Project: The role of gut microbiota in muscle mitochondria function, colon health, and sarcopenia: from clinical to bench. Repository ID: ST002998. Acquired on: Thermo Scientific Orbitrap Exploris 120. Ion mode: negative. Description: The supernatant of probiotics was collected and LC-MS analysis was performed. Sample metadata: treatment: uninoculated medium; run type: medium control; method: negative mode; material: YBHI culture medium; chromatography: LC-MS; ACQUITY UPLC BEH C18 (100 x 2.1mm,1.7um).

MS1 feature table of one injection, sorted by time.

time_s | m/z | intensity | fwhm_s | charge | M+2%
178 | 434.2 | 7.4e5 | 3 | - | -
178 | 90.0 | 7.4e5 | 19 | - | -
178 | 492.3 | 7.1e5 | 3 | - | -
178 | 327.1 | 5.1e5 | 3 | - | -
178 | 761.4 | 4.7e5 | 3 | 1 | -
178 | 464.2 | 4.5e5 | 4 | - | -
178 | 340.1 | 3.6e5 | 2 | - | -
178 | 617.3 | 3.6e5 | 3 | 1 | -
178 | 573.3 | 2.8e5 | 2 | - | -
178 | 525.3 | 2.8e5 | 10 | - | -
178 | 673.4 | 2.7e5 | 6 | - | -
178 | 294.1 | 1.9e5 | 5 | - | -
178 | 644.3 | 1.8e5 | 3 | - | -
178 | 405.2 | 2.8e6 | 3 | 1 | -
178 | 629.3 | 2.0e6 | 4 | - | -
178 | 254.2 | 6.8e5 | 3 | - | -
178 | 352.2 | 6.7e5 | 4 | - | -
178 | 246.1 | 6.6e5 | 4 | - | -
178 | 674.4 | 6.5e5 | 3 | - | -
178 | 349.0 | 6.5e5 | 4 | - | -
178 | 255.2 | 6.4e5 | 8 | - | -
178 | 95.0 | 3.7e5 | 11 | - | -
178 | 554.2 | 3.5e5 | 3 | - | -
178 | 785.4 | 2.9e5 | 4 | - | -
179 | 402.2 | 2.7e6 | 4 | - | -
179 | 488.2 | 2.4e6 | 5 | 1 | -
179 | 205.1 | 1.2e6 | 3 | - | -
179 | 599.3 | 9.9e5 | 3 | - | -
179 | 518.3 | 9.2e5 | 5 | - | -
179 | 539.2 | 6.7e5 | 5 | - | -
179 | 542.3 | 5.3e5 | 5 | - | -
179 | 739.4 | 4.9e5 | 4 | - | -
179 | 374.2 | 4.7e5 | 5 | - | -
179 | 529.8 | 3.8e5 | 6 | - | -
179 | 781.4 | 3.5e5 | 3 | - | -
179 | 460.2 | 3.3e5 | 8 | - | -
180 | 262.1 | 2.6e6 | 3 | - | -
180 | 474.2 | 1.6e6 | 3 | 1 | 12
180 | 569.3 | 9.8e5 | 5 | - | -
180 | 299.2 | 6.7e5 | 5 | - | -
180 | 248.1 | 6.4e5 | 6 | - | -
180 | 112.0 | 2.7e5 | 16 | - | -
180 | 121.0 | 2.5e5 | 7 | - | -
180 | 171.1 | 8.9e5 | 3 | - | -
180 | 751.4 | 7.3e5 | 3 | 1 | -
180 | 563.3 | 7.0e5 | 4 | - | -
180 | 417.2 | 6.4e5 | 3 | - | -
180 | 339.1 | 2.4e5 | 3 | - | -
180 | 586.3 | 1.8e5 | 6 | - | -
181 | 514.2 | 1.5e6 | 3 | 1 | -
181 | 388.2 | 1.3e6 | 3 | - | -
181 | 467.2 | 9.3e5 | 3 | - | -
181 | 609.3 | 9.0e5 | 3 | - | -
181 | 511.3 | 8.6e5 | 3 | - | -
181 | 247.1 | 6.4e5 | 5 | - | -
181 | 721.4 | 6.2e5 | 4 | 1 | -
181 | 504.2 | 5.9e5 | 4 | - | -
181 | 418.2 | 5.5e5 | 3 | - | -
181 | 519.2 | 4.3e5 | 6 | - | -
181 | 690.3 | 3.8e5 | 7 | - | -
182 | 615.3 | 2.8e6 | 4 | 1 | -
182 | 487.2 | 2.3e6 | 3 | - | -
182 | 289.2 | 2.1e6 | 3 | - | -
182 | 285.1 | 1.3e6 | 6 | - | -
182 | 415.2 | 1.1e6 | 3 | - | -
182 | 332.1 | 8.2e5 | 3 | - | -
182 | 642.3 | 7.9e5 | 3 | - | -
182 | 559.3 | 7.8e5 | 3 | - | -
182 | 544.3 | 7.5e5 | 3 | - | -
182 | 416.2 | 7.0e5 | 3 | - | -
182 | 793.4 | 5.9e5 | 3 | - | -
182 | 272.1 | 5.9e5 | 3 | - | -
182 | 555.3 | 5.9e5 | 9 | - | -
182 | 98.0 | 5.2e5 | 9 | - | -
182 | 549.3 | 3.1e5 | 7 | - | -
182 | 197.1 | 2.3e5 | 5 | - | -
182 | 146.0 | 3.1e6 | 3 | - | -
182 | 349.2 | 2.7e6 | 3 | - | -
182 | 301.2 | 2.1e6 | 3 | - | -
182 | 329.2 | 2.1e6 | 3 | - | -
182 | 389.2 | 1.9e6 | 3 | - | -
182 | 603.2 | 1.7e6 | 3 | 1 | -
182 | 326.1 | 1.6e6 | 4 | - | -
182 | 424.2 | 1.3e6 | 3 | - | -
182 | 236.1 | 9.2e5 | 3 | - | -
182 | 496.2 | 9.1e5 | 2 | - | -
182 | 331.1 | 8.2e5 | 3 | - | -
182 | 336.1 | 7.5e5 | 6 | - | -
182 | 545.3 | 6.8e5 | 2 | - | -
182 | 341.2 | 6.1e5 | 3 | - | -
182 | 464.2 | 5.0e5 | 5 | - | -
182 | 963.6 | 3.6e5 | 5 | - | -
182 | 548.2 | 3.4e5 | 10 | - | -
182 | 111.0 | 3.1e5 | 28 | - | -
182 | 541.3 | 3.0e5 | 4 | - | -
183 | 367.1 | 3.0e6 | 5 | - | -
183 | 263.1 | 2.4e6 | 4 | - | -
183 | 413.2 | 1.6e6 | 3 | - | -
183 | 163.0 | 1.1e6 | 4 | - | -
183 | 468.1 | 7.3e5 | 3 | - | -
183 | 371.2 | 7.3e5 | 4 | - | -
183 | 633.3 | 6.0e5 | 4 | - | -
183 | 196.1 | 5.4e5 | 3 | - | -
183 | 510.2 | 1.9e5 | 4 | - | -
184 | 283.3 | 3.4e5 | 4 | - | -
184 | 83.0 | 2.9e5 | 7 | - | -
184 | 737.4 | 2.6e5 | 3 | - | -
184 | 278.0 | 2.3e6 | 3 | - | -
184 | 283.1 | 1.5e6 | 3 | - | -
185 | 214.0 | 2.9e6 | 5 | - | -
185 | 394.1 | 1.3e6 | 3 | - | -
185 | 237.1 | 7.4e5 | 3 | - | -
185 | 422.0 | 6.1e5 | 4 | - | -
185 | 519.9 | 5.3e5 | 2 | - | -
185 | 316.0 | 3.6e5 | 3 | - | -
185 | 376.0 | 2.8e5 | 3 | - | -
185 | 335.1 | 2.3e5 | 2 | - | -
185 | 617.9 | 2.2e5 | 3 | - | -
185 | 493.1 | 1.5e5 | 3 | - | -
185 | 435.0 | 1.4e5 | 5 | - | -
185 | 185.1 | 1.7e6 | 3 | - | -
185 | 237.9 | 3.8e5 | 3 | - | -
185 | 327.1 | 3.1e5 | 7 | - | -
186 | 271.1 | 2.3e6 | 3 | - | -
186 | 612.3 | 1.8e6 | 4 | 1 | -
186 | 467.0 | 4.7e5 | 3 | - | -
186 | 342.1 | 4.3e5 | 3 | - | -
186 | 440.1 | 3.3e5 | 3 | - | -
186 | 529.2 | 3.0e5 | 5 | 1 | -
186 | 294.1 | 3.0e5 | 3 | - | -
186 | 710.3 | 2.8e5 | 3 | - | -
186 | 132.0 | 1.7e5 | 5 | - | -
186 | 338.9 | 1.6e5 | 4 | - | -
187 | 408.0 | 3.1e6 | 3 | 1 | 22
187 | 506.0 | 3.0e6 | 3 | 1 | 30
187 | 301.2 | 2.2e6 | 3 | - | -
187 | 603.9 | 2.1e6 | 3 | 1 | -
187 | 746.9 | 2.0e6 | 3 | 1 | 21
187 | 228.1 | 1.7e6 | 5 | - | -
187 | 842.8 | 1.5e6 | 3 | 1 | -
187 | 701.9 | 1.5e6 | 2 | - | -
187 | 844.8 | 8.6e5 | 3 | - | -
187 | 140.0 | 7.9e5 | 4 | - | -
187 | 605.9 | 7.3e5 | 3 | 1 | -
187 | 552.9 | 6.8e5 | 3 | - | -
187 | 940.8 | 6.4e5 | 3 | - | -
187 | 784.8 | 6.1e5 | 3 | 1 | -
187 | 942.8 | 4.9e5 | 3 | - | -
187 | 882.8 | 4.5e5 | 3 | - | -
187 | 71.9 | 3.3e5 | 3 | - | -
187 | 270.1 | 2.7e5 | 3 | - | -
187 | 590.8 | 2.6e5 | 3 | - | -
187 | 481.1 | 2.5e5 | 5 | - | -
187 | 980.7 | 2.5e5 | 4 | - | -
187 | 1038.8 | 2.4e5 | 3 | - | -
187 | 846.8 | 2.3e5 | 3 | - | -
187 | 785.1 | 2.0e5 | 3 | 1 | -
187 | 464.0 | 2.0e5 | 3 | - | -
187 | 436.9 | 1.9e5 | 3 | - | -
187 | 383.1 | 1.6e5 | 4 | - | -
187 | 934.4 | 1.5e5 | 3 | - | -
187 | 491.2 | 1.3e6 | 5 | - | -
187 | 836.4 | 8.6e5 | 4 | 1 | -
187 | 686.8 | 7.6e5 | 4 | 1 | -
187 | 310.9 | 7.3e5 | 4 | - | -
187 | 589.2 | 6.1e5 | 4 | - | -
187 | 588.8 | 4.8e5 | 4 | - | -
187 | 688.8 | 4.2e5 | 3 | - | -
187 | 786.8 | 3.6e5 | 3 | - | -
187 | 874.4 | 2.9e5 | 4 | - | -
187 | 687.1 | 2.9e5 | 4 | 1 | -
187 | 884.8 | 2.5e5 | 4 | - | -
187 | 982.7 | 2.2e5 | 3 | - | -
187 | 1080.7 | 1.7e5 | 3 | - | -
187 | 312.9 | 1.6e5 | 4 | - | -
188 | 184.1 | 5.2e5 | 3 | - | -
188 | 314.6 | 3.3e5 | 3 | - | -
188 | 524.2 | 2.5e5 | 2 | - | -
188 | 382.1 | 1.8e5 | 3 | - | -
188 | 706.1 | 1.6e5 | 5 | - | -
189 | 315.2 | 1.7e6 | 3 | - | -
189 | 630.3 | 8.8e5 | 5 | 1 | -
189 | 284.2 | 6.0e5 | 4 | 1 | -
189 | 787.3 | 4.9e5 | 6 | 1 | 18
189 | 286.1 | 3.3e5 | 3 | - | -
189 | 335.0 | 2.9e5 | 3 | - | -
189 | 274.1 | 1.8e6 | 4 | 1 | -
189 | 217.0 | 1.1e6 | 4 | - | -
189 | 354.2 | 1.1e6 | 5 | - | -
189 | 338.2 | 5.5e5 | 4 | - | -
189 | 297.0 | 5.2e5 | 3 | - | -
189 | 475.2 | 4.9e5 | 3 | - | -
189 | 177.0 | 3.4e5 | 3 | - | -
189 | 579.8 | 1.7e5 | 5 | - | -
189 | 313.1 | 1.7e5 | 5 | - | -
189 | 296.1 | 1.5e5 | 5 | - | -
190 | 135.0 | 2.9e6 | 4 | - | -
190 | 349.2 | 1.7e6 | 3 | - | -
190 | 145.1 | 1.0e6 | 2 | - | -
190 | 299.1 | 9.5e5 | 2 | - | -
190 | 331.2 | 9.3e5 | 5 | 1 | -
190 | 267.1 | 8.8e5 | 3 | 1 | -
190 | 435.2 | 7.8e5 | 3 | - | -
190 | 207.1 | 7.8e5 | 3 | - | -
190 | 447.2 | 7.4e5 | 3 | - | -
190 | 277.0 | 6.5e5 | 2 | - | -
190 | 371.2 | 5.5e5 | 7 | - | -
190 | 320.2 | 5.4e5 | 3 | - | -
190 | 359.7 | 3.8e5 | 3 | - | -
190 | 374.2 | 3.3e5 | 7 | - | -
190 | 610.3 | 2.8e5 | 3 | - | -
190 | 686.3 | 2.4e5 | 3 | - | -
191 | 470.2 | 1.7e6 | 3 | 1 | 10
191 | 292.1 | 1.4e6 | 4 | 1 | -
191 | 633.3 | 1.2e6 | 4 | 1 | -
191 | 241.1 | 1.2e6 | 3 | 1 | -
191 | 187.1 | 1.1e6 | 3 | - | -
191 | 287.1 | 8.4e5 | 3 | - | -
191 | 341.2 | 8.1e5 | 4 | - | -
191 | 105.0 | 6.1e5 | 4 | - | -
191 | 202.1 | 5.9e5 | 6 | 1 | -
191 | 503.2 | 5.4e5 | 4 | - | -
191 | 133.1 | 5.0e5 | 3 | - | -
191 | 544.2 | 4.8e5 | 3 | - | -
191 | 73.0 | 4.8e5 | 16 | - | -
191 | 121.0 | 3.1e5 | 20 | - | -
191 | 645.4 | 2.7e5 | 3 | - | -
191 | 236.1 | 1.6e5 | 15 | - | -
191 | 468.3 | 1.6e5 | 3 | - | -
191 | 126.1 | 1.5e5 | 11 | - | -
191 | 601.3 | 1.5e5 | 5 | - | -
191 | 976.5 | 1.5e5 | 5 | 1 | -
191 | 1122.6 | 2.3e6 | 3 | 1 | 18
191 | 750.4 | 2.2e6 | 6 | 1 | -
191 | 343.2 | 2.1e6 | 3 | - | -
191 | 258.1 | 1.2e6 | 3 | - | -
191 | 378.2 | 1.2e6 | 5 | - | -
191 | 1077.6 | 8.6e5 | 5 | 1 | 15
191 | 770.3 | 7.3e5 | 4 | 1 | -
191 | 375.2 | 6.0e5 | 7 | - | -
191 | 812.4 | 5.1e5 | 3 | - | -
191 | 522.3 | 4.0e5 | 4 | - | -
191 | 196.1 | 3.3e5 | 3 | - | -
191 | 579.2 | 2.8e5 | 4 | - | -
191 | 500.2 | 2.8e5 | 6 | - | -
191 | 583.8 | 2.5e5 | 3 | - | -
191 | 318.1 | 2.4e5 | 3 | - | -
191 | 249.1 | 1.7e5 | 5 | - | -
191 | 374.7 | 1.5e5 | 5 | - | -
191 | 775.3 | 1.4e5 | 3 | - | -
192 | 291.1 | 1.7e6 | 3 | - | -
192 | 256.1 | 1.4e6 | 4 | - | -
192 | 182.1 | 1.0e6 | 3 | 1 | -
192 | 329.1 | 9.4e5 | 6 | - | -
192 | 74.7 | 6.4e5 | 3 | - | -
192 | 400.2 | 3.0e5 | 5 | - | -
192 | 83.3 | 2.2e5 | 6 | - | -
192 | 584.3 | 1.9e5 | 4 | - | -
192 | 531.2 | 1.8e5 | 7 | - | -
193 | 300.1 | 2.3e6 | 3 | - | -
193 | 396.1 | 2.1e6 | 4 | 1 | -
193 | 228.1 | 9.3e5 | 3 | - | -
193 | 306.1 | 7.8e5 | 4 | - | -
193 | 538.3 | 5.6e5 | 6 | - | -
193 | 538.8 | 3.5e5 | 5 | - | -
193 | 281.2 | 1.4e5 | 9 | - | -
193 | 327.1 | 2.0e6 | 3 | - | -
193 | 379.2 | 1.7e6 | 5 | 1 | -
193 | 372.2 | 1.6e6 | 9 | 1 | -
193 | 290.1 | 1.1e6 | 3 | - | -
193 | 188.1 | 9.2e5 | 5 | - | -
193 | 193.1 | 8.7e5 | 3 | - | -
193 | 163.1 | 5.5e5 | 3 | - | -
193 | 118.1 | 3.3e5 | 3 | - | -
193 | 436.2 | 3.0e5 | 6 | - | -
193 | 502.2 | 2.8e5 | 3 | - | -
193 | 494.2 | 2.5e5 | 3 | - | -
193 | 436.7 | 2.0e5 | 3 | - | -
193 | 720.4 | 1.5e5 | 5 | 1 | -
194 | 328.2 | 2.0e6 | 3 | - | -
194 | 173.1 | 1.5e6 | 3 | - | -
194 | 587.3 | 1.5e6 | 3 | 1 | -
194 | 145.1 | 1.2e6 | 3 | 1 | -
194 | 357.3 | 9.6e5 | 3 | - | -
194 | 573.3 | 9.0e5 | 3 | - | -
194 | 576.3 | 7.8e5 | 3 | - | -
194 | 402.2 | 6.8e5 | 3 | - | -
194 | 286.1 | 5.8e5 | 3 | - | -
194 | 469.2 | 5.6e5 | 3 | - | -
194 | 155.0 | 5.0e5 | 3 | - | -
194 | 581.3 | 2.8e5 | 2 | - | -
194 | 467.3 | 2.5e5 | 3 | - | -
194 | 102.1 | 2.3e5 | 6 | - | -
194 | 709.3 | 2.2e5 | 3 | - | -
194 | 405.2 | 2.0e5 | 7 | - | -
195 | 275.1 | 2.1e6 | 3 | - | -
195 | 165.0 | 1.4e6 | 4 | - | -
195 | 415.2 | 1.3e6 | 3 | - | -
195 | 428.2 | 1.1e6 | 3 | - | -
195 | 330.1 | 9.1e5 | 3 | - | -
195 | 299.0 | 7.2e5 | 3 | - | -
195 | 376.2 | 5.8e5 | 3 | - | -
195 | 322.1 | 4.3e5 | 4 | - | -
195 | 560.3 | 3.8e5 | 5 | - | -
195 | 247.0 | 3.7e5 | 2 | - | -
195 | 521.3 | 3.4e5 | 3 | - | -
195 | 308.1 | 3.2e5 | 3 | - | -
195 | 218.1 | 2.0e5 | 5 | - | -
195 | 591.2 | 1.9e5 | 3 | - | -
195 | 362.7 | 1.8e5 | 3 | - | -
195 | 806.4 | 1.7e5 | 4 | - | -
195 | 204.1 | 1.5e5 | 8 | - | -
195 | 548.3 | 1.5e5 | 4 | - | -
195 | 451.2 | 1.5e5 | 3 | - | -
195 | 476.2 | 1.6e6 | 3 | 1 | -
195 | 412.2 | 1.0e6 | 5 | 1 | -
195 | 540.3 | 5.7e5 | 5 | - | -
195 | 209.1 | 4.8e5 | 5 | - | -
195 | 484.2 | 3.9e5 | 3 | - | -
195 | 449.7 | 3.8e5 | 3 | - | -
195 | 153.1 | 3.7e5 | 3 | - | -
195 | 658.9 | 2.5e5 | 4 | - | -
195 | 520.1 | 2.5e5 | 3 | - | -
195 | 110.0 | 1.6e5 | 4 | - | -
195 | 563.2 | 1.4e5 | 3 | - | -
196 | 255.2 | 6.4e5 | 7 | - | -
196 | 283.3 | 4.5e5 | 11 | - | -
196 | 337.1 | 4.1e5 | 3 | - | -
196 | 497.2 | 2.5e5 | 3 | - | -
197 | 84.0 | 6.6e5 | 5 | - | -
197 | 250.1 | 2.7e5 | 4 | - | -
197 | 84.2 | 2.4e5 | 3 | - | -
197 | 135.0 | 2.7e6 | 3 | 1 | -
197 | 276.1 | 1.3e6 | 4 | - | -
197 | 483.2 | 6.5e5 | 4 | - | -
197 | 572.3 | 3.9e5 | 5 | - | -
197 | 310.1 | 3.3e5 | 6 | - | -
198 | 171.1 | 2.8e6 | 3 | - | -
198 | 175.1 | 2.7e6 | 3 | - | -
198 | 1023.6 | 2.2e6 | 3 | 1 | 19
198 | 457.3 | 2.0e6 | 3 | - | -
198 | 429.2 | 2.0e6 | 4 | 1 | -
198 | 598.3 | 2.0e6 | 3 | - | -
198 | 795.5 | 1.3e6 | 3 | - | -
198 | 399.2 | 1.1e6 | 5 | - | -
198 | 420.2 | 1.0e6 | 3 | - | -
198 | 270.1 | 9.9e5 | 4 | - | -
198 | 347.1 | 8.7e5 | 7 | - | -
198 | 404.1 | 8.3e5 | 3 | - | -
198 | 618.3 | 8.3e5 | 3 | 1 | -
198 | 459.2 | 8.0e5 | 5 | - | -
198 | 303.2 | 7.4e5 | 6 | - | -
198 | 338.1 | 6.9e5 | 3 | - | -
198 | 408.2 | 6.6e5 | 5 | - | -
198 | 324.2 | 6.5e5 | 4 | - | -
198 | 386.2 | 6.5e5 | 6 | - | -
198 | 526.3 | 6.3e5 | 10 | - | -
198 | 571.3 | 5.8e5 | 5 | - | -
198 | 323.1 | 5.3e5 | 5 | - | -
198 | 319.1 | 4.5e5 | 3 | - | -
198 | 356.2 | 3.5e5 | 4 | - | -
198 | 196.1 | 3.4e5 | 5 | - | -
198 | 632.3 | 3.4e5 | 7 | - | -
198 | 621.3 | 3.1e5 | 3 | 1 | -
198 | 127.1 | 2.8e5 | 7 | - | -
198 | 144.0 | 2.7e5 | 3 | - | -
198 | 506.2 | 2.6e5 | 6 | - | -
198 | 177.0 | 2.5e5 | 7 | - | -
198 | 367.1 | 2.4e5 | 3 | - | -
198 | 342.2 | 2.3e5 | 9 | - | -
198 | 133.0 | 1.6e5 | 6 | - | -
199 | 793.4 | 2.9e6 | 3 | 1 | -
199 | 396.7 | 1.9e6 | 3 | - | -
199 | 357.3 | 1.4e6 | 4 | - | -
199 | 516.2 | 1.2e6 | 3 | 1 | -
199 | 225.1 | 8.5e5 | 4 | - | -
199 | 813.4 | 2.7e5 | 5 | - | -
199 | 649.3 | 1.4e5 | 5 | - | -
199 | 213.1 | 2.6e6 | 4 | - | -
199 | 296.0 | 2.1e6 | 3 | - | -
199 | 243.1 | 1.8e6 | 3 | - | -
199 | 239.1 | 1.7e6 | 5 | 1 | 30
199 | 292.2 | 1.3e6 | 3 | - | -
199 | 513.2 | 1.3e6 | 3 | 1 | -
199 | 192.0 | 8.0e5 | 3 | - | -
199 | 346.1 | 6.8e5 | 3 | - | -
199 | 522.2 | 6.2e5 | 3 | - | -
199 | 597.3 | 6.2e5 | 3 | - | -
199 | 156.1 | 5.4e5 | 5 | - | -
199 | 302.1 | 4.8e5 | 3 | - | -
199 | 736.4 | 4.3e5 | 5 | - | -
199 | 182.1 | 3.6e5 | 5 | - | -
199 | 773.4 | 3.5e5 | 4 | - | -
199 | 332.1 | 3.2e5 | 3 | - | -
199 | 422.2 | 3.2e5 | 8 | - | -
199 | 195.1 | 2.9e5 | 3 | - | -
199 | 391.2 | 2.7e5 | 7 | - | -
199 | 419.2 | 2.6e5 | 4 | - | -
199 | 708.4 | 2.5e5 | 3 | - | -
199 | 238.1 | 2.5e5 | 3 | - | -
